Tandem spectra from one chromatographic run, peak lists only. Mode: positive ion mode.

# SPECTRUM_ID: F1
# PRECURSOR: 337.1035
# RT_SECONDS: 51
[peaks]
143.040 (134)
143.898 (169)
220.963 (164)
223.092 (164)
223.901 (195)
225.100 (143)
227.084 (169)
255.096 (117)
257.250 (82)
295.897 (203)
296.219 (169)
302.711 (65)
313.136 (151)
335.175 (186)
335.248 (177)
337.101 (999)

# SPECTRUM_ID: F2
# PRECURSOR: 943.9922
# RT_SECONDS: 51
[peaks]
352.774 (135)
526.393 (226)
566.227 (290)
582.281 (271)
616.880 (148)
677.476 (193)
731.843 (200)
747.644 (39)
775.186 (155)
827.847 (232)
851.935 (206)
890.536 (277)
927.008 (180)
943.986 (999)
943.996 (297)

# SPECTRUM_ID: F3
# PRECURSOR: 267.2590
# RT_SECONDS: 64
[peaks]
134.936 (785)
150.131 (690)
211.203 (809)
229.222 (951)
265.257 (999)

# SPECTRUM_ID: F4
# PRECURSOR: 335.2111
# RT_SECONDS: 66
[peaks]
94.947 (999)
107.084 (978)
142.066 (879)
158.049 (240)
207.090 (879)
223.110 (619)
245.069 (699)
257.240 (500)
267.280 (419)
277.168 (160)
277.197 (739)
318.946 (719)

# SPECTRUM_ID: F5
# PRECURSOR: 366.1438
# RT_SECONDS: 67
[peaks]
191.097 (169)
202.969 (346)
234.008 (338)
277.025 (315)
280.888 (184)
283.119 (346)
306.240 (200)
308.253 (292)
315.292 (277)
366.139 (999)

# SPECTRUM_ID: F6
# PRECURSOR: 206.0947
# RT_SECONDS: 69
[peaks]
117.057 (265)
118.064 (571)
118.067 (387)
130.064 (306)
132.082 (380)
143.074 (320)
144.080 (333)
146.067 (292)
160.050 (211)
188.069 (999)
189.069 (380)
190.077 (272)

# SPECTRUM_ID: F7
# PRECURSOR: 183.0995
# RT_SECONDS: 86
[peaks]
97.968 (146)
106.051 (171)
113.966 (435)
116.988 (139)
121.039 (146)
123.047 (168)
136.076 (178)
141.958 (999)
143.026 (189)
154.954 (178)
159.973 (264)
159.994 (178)
164.002 (182)
165.008 (189)
166.086 (171)
167.104 (185)
181.078 (471)
183.097 (710)

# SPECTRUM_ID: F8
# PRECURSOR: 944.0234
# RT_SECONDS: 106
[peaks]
226.956 (568)
301.725 (372)
360.846 (509)
398.070 (999)
562.298 (588)
698.010 (823)
704.878 (118)
773.563 (529)
777.798 (999)
791.345 (627)
837.888 (529)
842.561 (529)
851.215 (372)
939.961 (314)

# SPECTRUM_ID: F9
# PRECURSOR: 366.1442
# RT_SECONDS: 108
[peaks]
105.035 (806)
121.112 (736)
154.900 (999)
183.093 (351)
196.034 (543)
301.135 (438)
305.172 (561)
307.262 (473)
314.050 (280)
323.201 (596)
323.230 (491)
329.038 (508)
329.808 (806)
341.233 (929)
343.188 (438)
364.090 (385)
364.170 (491)

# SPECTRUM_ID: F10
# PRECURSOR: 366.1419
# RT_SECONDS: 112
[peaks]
80.905 (185)
115.954 (344)
188.992 (109)
207.193 (285)
209.077 (311)
219.132 (101)
226.204 (327)
270.178 (260)
282.120 (285)
283.134 (344)
299.193 (336)
305.203 (176)
305.248 (252)
320.178 (504)
322.776 (386)
349.195 (285)
361.849 (260)
366.140 (999)

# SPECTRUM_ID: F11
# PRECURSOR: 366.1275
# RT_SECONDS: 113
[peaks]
125.024 (777)
159.934 (710)
165.015 (599)
165.942 (999)
229.071 (910)
299.197 (821)
300.876 (910)
316.360 (732)
323.215 (799)
327.214 (821)
339.130 (888)
361.913 (555)

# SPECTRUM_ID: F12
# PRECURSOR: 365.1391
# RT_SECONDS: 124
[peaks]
161.013 (111)
209.080 (125)
228.106 (131)
241.042 (94)
253.152 (99)
278.850 (136)
280.198 (105)
295.203 (88)
297.155 (114)
302.054 (82)
303.152 (148)
365.136 (999)

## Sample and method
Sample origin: Homo sapiens
Mass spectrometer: maXis
Study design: Skin swabs from many body sites of two healthy volunteers were analysed by LC-MS/MS to map the molecular composition of the skin surface in 3D. Beauty products used by the subjects and blanks are also included.
Extract: ethanol-water (1:1)
Method: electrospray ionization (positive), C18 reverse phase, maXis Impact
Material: skin swab
Clinical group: healthy
Data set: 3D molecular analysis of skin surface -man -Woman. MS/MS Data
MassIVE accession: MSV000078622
